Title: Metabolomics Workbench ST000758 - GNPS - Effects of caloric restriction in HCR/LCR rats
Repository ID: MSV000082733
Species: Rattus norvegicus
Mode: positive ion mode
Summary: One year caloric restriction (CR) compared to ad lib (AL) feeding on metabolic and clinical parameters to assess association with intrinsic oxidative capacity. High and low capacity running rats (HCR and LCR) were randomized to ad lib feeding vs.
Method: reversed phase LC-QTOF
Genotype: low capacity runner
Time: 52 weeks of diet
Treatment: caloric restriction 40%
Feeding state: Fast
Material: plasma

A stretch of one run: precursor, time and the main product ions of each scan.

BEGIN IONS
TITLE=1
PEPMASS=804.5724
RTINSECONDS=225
804.564 999
786.576 26
786.551 66
786.490 8
772.547 319
754.537 142
754.474 8
414.266 221
413.264 230
401.345 10
397.397 17
396.396 10
184.074 118
177.089 18
END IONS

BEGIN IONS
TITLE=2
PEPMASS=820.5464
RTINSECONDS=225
820.542 999
803.696 49
802.587 93
802.534 568
784.607 16
784.558 22
761.491 58
743.489 16
743.439 321
742.434 47
637.466 22
525.265 20
430.241 66
429.240 36
403.345 35
402.344 102
401.347 19
401.327 23
391.281 19
306.113 27
220.174 17
184.072 158
END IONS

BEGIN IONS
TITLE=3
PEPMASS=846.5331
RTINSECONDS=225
846.534 999
843.844 5
843.827 7
829.363 5
828.576 17
828.531 171
810.521 15
788.542 7
788.518 15
787.460 6
702.426 20
678.361 6
650.410 23
456.385 8
401.342 5
184.073 131
END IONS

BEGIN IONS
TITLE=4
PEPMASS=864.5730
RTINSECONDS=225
864.571 999
847.557 66
847.526 30
846.596 17
846.558 191
846.505 13
828.586 13
828.547 82
828.522 45
819.582 9
819.555 13
718.394 12
714.451 6
681.530 8
681.497 38
662.331 8
457.288 28
184.072 113
END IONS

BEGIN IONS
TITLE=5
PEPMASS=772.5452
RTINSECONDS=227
772.544 601
754.535 999
414.268 33
413.267 44
184.073 220
END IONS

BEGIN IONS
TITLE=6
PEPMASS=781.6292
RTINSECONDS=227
781.633 230
423.344 26
381.297 999
184.073 24
END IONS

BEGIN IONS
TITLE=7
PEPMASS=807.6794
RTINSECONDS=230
807.679 999
805.117 7
805.081 9
790.554 7
789.557 68
789.493 10
647.334 5
616.190 10
616.166 20
425.357 225
424.345 11
417.367 25
417.338 9
417.179 6
415.276 11
407.348 139
407.304 21
407.286 6
406.336 10
400.253 5
399.249 9
184.073 35
END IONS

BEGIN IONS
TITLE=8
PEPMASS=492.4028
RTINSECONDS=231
492.401 535
475.298 597
475.201 52
419.234 266
411.089 32
363.172 234
307.109 177
269.157 52
251.048 87
102.128 999
100.112 26
60.082 35
END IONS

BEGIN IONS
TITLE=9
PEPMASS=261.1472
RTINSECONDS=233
201.061 402
160.035 349
160.004 212
159.052 357
159.030 97
159.012 130
158.995 301
157.012 97
141.040 183
141.003 306
140.004 563
99.978 360
98.976 999
END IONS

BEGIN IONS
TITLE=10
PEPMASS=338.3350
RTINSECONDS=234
338.337 999
321.303 439
303.294 87
303.229 22
256.261 40
195.031 17
194.962 52
163.143 48
154.135 31
136.117 43
121.098 41
109.087 39
98.105 18
97.098 12
83.085 23
81.068 22
55.057 18
END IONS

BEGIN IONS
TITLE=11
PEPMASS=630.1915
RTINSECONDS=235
630.188 999
595.146 209
447.119 478
446.119 260
431.082 316
429.091 111
373.100 861
372.097 401
371.103 512
357.067 599
356.066 268
355.067 566
343.009 191
341.017 190
297.087 126
286.019 109
281.057 117
269.003 228
267.004 175
225.055 266
223.061 315
73.050 105
END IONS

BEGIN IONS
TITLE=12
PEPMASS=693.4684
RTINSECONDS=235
693.469 999
691.269 10
691.242 13
635.467 9
633.194 16
633.164 119
590.152 9
573.274 5
573.256 21
471.048 6
413.260 6
377.060 6
370.357 14
369.346 16
358.337 15
358.311 123
END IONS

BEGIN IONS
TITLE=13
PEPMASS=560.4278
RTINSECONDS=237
560.424 295
499.293 82
383.327 24
369.350 999
243.212 38
215.178 22
161.131 23
147.118 28
135.115 24
END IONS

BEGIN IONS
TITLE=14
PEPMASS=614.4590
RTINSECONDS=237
614.458 999
612.473 17
597.403 19
555.340 12
555.161 59
502.329 8
415.232 111
383.344 34
383.328 29
369.353 52
341.189 13
221.133 18
177.090 322
133.066 46
END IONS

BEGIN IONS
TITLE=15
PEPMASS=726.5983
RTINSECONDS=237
414.272 289
393.898 47
391.282 999
383.337 46
369.363 114
358.108 22
336.258 130
336.221 203
336.127 43
335.217 228
335.123 65
279.160 208
261.140 86
167.034 74
149.022 519
END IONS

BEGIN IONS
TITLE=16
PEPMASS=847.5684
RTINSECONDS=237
829.552 999
811.526 63
789.543 49
621.398 33
457.375 24
456.355 25
185.074 37
184.074 273
END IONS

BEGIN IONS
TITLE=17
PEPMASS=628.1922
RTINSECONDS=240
628.192 650
611.434 31
611.322 75
611.193 26
611.160 49
593.151 57
445.123 310
429.113 28
429.087 153
383.230 27
371.101 999
369.353 45
355.070 820
341.018 141
299.060 46
297.083 90
285.009 74
281.053 169
266.997 129
223.065 202
207.034 46
73.048 27
END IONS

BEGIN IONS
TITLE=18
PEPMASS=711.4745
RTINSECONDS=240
711.478 999
709.179 35
694.431 57
694.416 46
651.348 55
651.181 22
651.147 126
651.122 55
615.166 22
498.069 39
465.763 9
464.334 37
413.258 26
398.329 35
321.241 23
END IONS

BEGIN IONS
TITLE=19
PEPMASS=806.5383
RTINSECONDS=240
806.532 999
789.528 7
789.476 7
788.586 8
788.528 212
788.440 6
780.567 7
774.554 7
623.528 6
416.213 6
415.328 6
415.209 7
414.266 10
399.260 8
399.243 7
373.282 5
184.073 110
END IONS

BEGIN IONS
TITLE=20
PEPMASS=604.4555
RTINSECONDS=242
587.430 105
587.385 90
586.425 20
569.415 138
500.405 26
411.347 20
383.340 40
383.331 24
371.359 40
369.351 999
233.223 32
184.077 22
147.115 36
END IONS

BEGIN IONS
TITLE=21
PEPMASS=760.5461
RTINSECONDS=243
760.544 785
742.531 999
184.073 237
END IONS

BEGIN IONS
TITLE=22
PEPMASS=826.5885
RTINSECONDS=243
826.576 999
809.479 14
808.578 511
791.518 14
790.597 18
790.563 118
767.451 25
658.451 16
643.504 12
484.350 15
436.339 93
414.268 11
391.285 64
184.072 165
END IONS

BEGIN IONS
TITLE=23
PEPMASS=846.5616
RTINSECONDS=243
846.555 999
828.549 746
787.492 21
663.491 16
456.365 22
439.340 19
391.277 17
184.072 175
END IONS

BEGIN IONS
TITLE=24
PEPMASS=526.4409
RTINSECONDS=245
524.732 115
509.455 256
509.406 301
508.389 114
508.349 85
491.438 64
491.357 64
491.304 116
485.314 95
413.262 99
411.268 226
327.202 999
221.134 64
186.078 103
184.071 164
177.109 187
136.087 67
136.061 193
133.086 251
89.060 127
88.113 878
59.063 261
END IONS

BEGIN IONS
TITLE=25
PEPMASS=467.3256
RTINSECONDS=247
432.366 314
426.365 292
425.370 125
411.265 999
399.262 81
391.285 160
355.197 749
321.002 145
251.041 96
249.095 32
231.086 31
231.075 138
222.883 60
175.014 160
149.028 98
113.135 21
END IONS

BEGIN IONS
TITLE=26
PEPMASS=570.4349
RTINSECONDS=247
570.439 999
553.480 26
553.413 18
535.472 33
510.155 17
489.457 29
383.358 11
383.323 17
371.208 150
367.324 18
177.091 468
133.087 30
133.067 57
102.127 15
END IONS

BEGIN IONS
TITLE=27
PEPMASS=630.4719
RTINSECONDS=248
630.472 235
613.447 144
613.295 27
595.459 20
595.164 20
373.097 34
372.101 40
371.099 53
369.351 999
367.346 26
357.064 47
356.068 21
343.018 30
313.291 24
245.101 39
243.211 30
223.062 30
149.131 20
147.112 25
END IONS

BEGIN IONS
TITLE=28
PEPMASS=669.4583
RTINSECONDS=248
616.171 110
609.431 27
596.368 627
383.330 43
370.345 64
369.366 21
369.346 53
279.093 180
219.176 999
131.082 25
END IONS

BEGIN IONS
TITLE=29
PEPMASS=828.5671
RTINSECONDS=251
828.562 999
825.889 9
810.568 253
810.504 9
796.545 173
793.533 11
792.562 68
792.507 7
778.532 60
775.539 6
769.496 14
769.471 9
769.439 32
658.445 16
645.492 14
645.447 24
438.264 5
437.265 5
414.275 9
367.339 6
184.073 119
END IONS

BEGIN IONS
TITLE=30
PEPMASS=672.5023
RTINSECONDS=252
672.500 999
670.370 7
655.496 7
655.446 36
655.374 34
654.481 27
637.459 7
614.172 36
557.165 7
519.006 8
483.371 18
479.379 16
459.253 18
449.140 6
369.352 156
367.334 5
259.236 10
184.070 11
177.090 193
133.088 8
133.065 17
END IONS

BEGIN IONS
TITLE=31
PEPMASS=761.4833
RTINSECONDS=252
761.479 999
744.448 103
743.539 48
701.392 15
688.386 22
219.173 622
203.141 14
184.072 26
179.105 37
END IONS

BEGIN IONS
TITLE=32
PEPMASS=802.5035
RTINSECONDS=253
785.533 28
784.566 999
767.553 29
766.565 23
743.470 44
619.485 48
393.293 21
383.327 64
369.352 57
367.331 53
185.076 38
184.074 284
59.066 26
END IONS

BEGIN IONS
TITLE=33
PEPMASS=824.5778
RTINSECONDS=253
824.575 999
806.563 677
674.438 17
184.072 186
END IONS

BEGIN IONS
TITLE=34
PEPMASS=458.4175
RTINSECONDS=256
458.420 662
441.326 69
441.299 28
428.775 66
423.368 123
423.312 30
416.301 191
405.362 39
398.289 309
397.283 29
385.249 84
381.336 29
351.180 55
329.162 40
315.186 67
221.153 43
184.075 41
174.047 64
173.043 40
107.092 25
88.113 999
88.079 57
END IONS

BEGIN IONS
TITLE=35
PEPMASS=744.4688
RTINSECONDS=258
727.393 674
726.535 674
709.483 999
702.381 497
391.277 742
370.357 481
369.354 360
355.282 471
354.247 353
353.226 705
262.144 405
184.068 636
149.014 153
END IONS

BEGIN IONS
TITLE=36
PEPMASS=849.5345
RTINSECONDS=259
849.536 999
846.862 6
831.569 194
830.561 6
790.526 11
790.484 6
788.518 8
720.380 29
664.339 12
664.316 35
608.259 175
590.250 7
540.282 6
514.218 12
502.213 11
219.174 24
213.091 8
185.074 11
184.074 65
163.113 13
END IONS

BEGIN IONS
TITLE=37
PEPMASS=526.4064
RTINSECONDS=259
526.413 999
509.397 117
509.216 27
389.357 28
367.346 36
327.222 34
327.187 395
184.075 19
177.091 815
133.066 191
102.130 33
89.060 33
END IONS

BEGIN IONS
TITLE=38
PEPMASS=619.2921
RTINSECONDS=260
619.293 999
602.443 14
589.277 146
563.228 20
560.160 26
533.208 77
463.184 6
417.221 11
398.390 6
370.363 90
369.351 27
361.182 5
335.195 10
234.108 9
229.198 17
228.265 32
117.010 24
67.066 9
END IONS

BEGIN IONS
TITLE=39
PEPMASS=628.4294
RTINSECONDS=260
628.434 999
626.461 18
611.429 96
569.353 291
445.113 30
439.339 40
429.092 30
423.384 20
415.233 85
385.383 19
383.325 33
371.098 63
369.357 91
369.343 31
355.215 23
355.073 142
281.056 18
266.996 46
177.090 344
133.063 35
119.088 29
104.106 21
END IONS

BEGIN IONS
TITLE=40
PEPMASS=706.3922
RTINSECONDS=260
671.495 999
671.473 333
653.474 219
653.447 328
646.399 327
604.405 211
369.352 659
367.332 328
316.184 76
279.158 215
88.112 474
83.085 39
END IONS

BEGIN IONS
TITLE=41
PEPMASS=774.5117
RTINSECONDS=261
756.548 999
184.073 223
END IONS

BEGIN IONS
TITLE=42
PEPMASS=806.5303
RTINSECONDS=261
806.535 999
788.522 256
756.552 29
747.471 11
416.321 9
416.212 6
399.246 6
184.073 127
END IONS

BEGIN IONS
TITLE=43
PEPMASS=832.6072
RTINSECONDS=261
815.538 71
814.538 159
800.595 22
774.561 619
756.551 999
184.073 236
END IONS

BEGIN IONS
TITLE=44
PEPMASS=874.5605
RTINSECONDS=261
874.562 999
856.560 131
843.517 17
838.526 7
816.552 13
814.526 18
812.510 188
757.561 19
756.542 10
753.427 14
574.290 9
556.261 6
534.265 7
184.073 78
END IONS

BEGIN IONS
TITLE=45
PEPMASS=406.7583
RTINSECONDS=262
406.758 312
397.754 155
353.194 41
335.189 384
318.185 27
317.178 999
295.193 63
245.082 35
184.074 37
163.018 34
162.947 21
125.001 26
END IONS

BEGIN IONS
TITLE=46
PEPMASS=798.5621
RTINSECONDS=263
798.553 846
780.549 999
739.472 104
615.484 55
391.282 272
279.158 25
184.073 204
149.023 49
END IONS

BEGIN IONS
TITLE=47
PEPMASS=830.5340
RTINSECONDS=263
830.537 999
827.853 11
813.580 6
812.586 15
812.522 225
798.563 11
798.542 6
794.591 8
780.542 7
772.544 209
771.449 7
647.509 14
391.283 5
184.073 154
END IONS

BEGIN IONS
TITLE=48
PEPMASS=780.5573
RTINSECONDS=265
780.565 999
778.084 5
762.539 23
721.496 111
597.505 108
579.492 10
573.485 5
383.327 7
184.073 38
END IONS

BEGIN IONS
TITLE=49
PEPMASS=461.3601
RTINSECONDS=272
461.361 663
443.401 35
443.350 999
443.269 23
431.254 23
426.314 34
425.331 72
419.342 45
415.351 22
402.254 33
401.326 114
401.230 44
345.292 41
247.131 35
231.132 25
219.104 41
217.120 54
195.061 54
179.068 160
177.053 357
149.060 263
93.073 32
END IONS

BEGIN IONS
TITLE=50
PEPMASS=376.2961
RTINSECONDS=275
376.292 999
374.267 121
372.266 34
359.289 68
359.239 17
359.207 51
341.310 99
341.282 50
341.245 132
274.979 15
259.165 43
256.971 179
169.119 35
END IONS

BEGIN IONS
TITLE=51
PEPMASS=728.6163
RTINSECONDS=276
728.615 36
391.283 999
279.158 108
261.148 47
167.034 117
149.023 344
113.134 27
END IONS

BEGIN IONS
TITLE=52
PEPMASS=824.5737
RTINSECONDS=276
824.575 657
806.565 999
184.074 223
END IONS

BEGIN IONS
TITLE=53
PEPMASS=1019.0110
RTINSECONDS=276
1019.014 173
681.682 824
680.681 21
344.349 999
343.347 45
END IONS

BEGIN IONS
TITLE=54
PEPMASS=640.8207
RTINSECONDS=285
624.319 100
623.314 999
622.310 27
567.253 217
566.247 52
511.189 270
510.186 141
455.126 68
454.125 37
337.182 27
336.178 34
335.176 20
281.121 20
280.117 32
279.112 27
272.208 23
224.054 31
223.050 40
END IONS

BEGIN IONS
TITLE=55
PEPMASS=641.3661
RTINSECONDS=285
624.316 999
623.315 52
568.255 160
567.250 63
512.192 159
511.190 119
510.184 31
456.128 29
455.128 32
337.182 20
END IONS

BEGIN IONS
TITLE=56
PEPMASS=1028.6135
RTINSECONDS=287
1028.607 111
638.333 380
621.307 999
565.245 86
509.179 46
391.282 20
END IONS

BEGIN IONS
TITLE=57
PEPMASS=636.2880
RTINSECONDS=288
636.280 41
622.305 49
621.307 620
619.466 57
619.417 49
619.396 24
619.290 999
601.275 32
583.073 31
565.266 54
565.246 155
556.432 46
521.336 30
509.182 95
383.323 99
369.351 187
337.164 143
297.134 62
281.095 33
271.204 27
243.212 30
184.073 49
END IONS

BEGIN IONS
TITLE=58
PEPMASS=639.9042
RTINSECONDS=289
623.315 575
622.311 999
621.309 25
567.252 102
566.249 288
565.245 44
511.189 118
510.187 398
509.183 130
455.126 27
454.125 108
453.121 59
336.180 61
335.176 47
280.117 49
279.114 54
272.209 41
271.205 29
224.055 39
223.052 72
END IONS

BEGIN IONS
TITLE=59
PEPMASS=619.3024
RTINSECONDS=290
565.248 246
560.182 122
559.359 183
542.427 421
509.200 306
383.344 177
383.330 999
370.361 50
369.356 372
337.158 142
175.151 68
END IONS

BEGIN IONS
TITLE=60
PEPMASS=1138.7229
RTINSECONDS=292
1138.719 192
638.335 535
621.309 999
565.248 54
509.183 29
END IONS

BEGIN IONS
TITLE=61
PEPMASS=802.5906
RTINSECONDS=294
802.590 599
784.582 999
369.352 55
184.073 193
END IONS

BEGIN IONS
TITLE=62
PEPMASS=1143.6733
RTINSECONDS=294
1143.673 999
643.288 832
523.373 112
END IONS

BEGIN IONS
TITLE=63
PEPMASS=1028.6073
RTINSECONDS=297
1028.609 267
638.334 337
621.307 999
565.246 74
509.181 27
391.283 276
279.159 20
149.023 34
END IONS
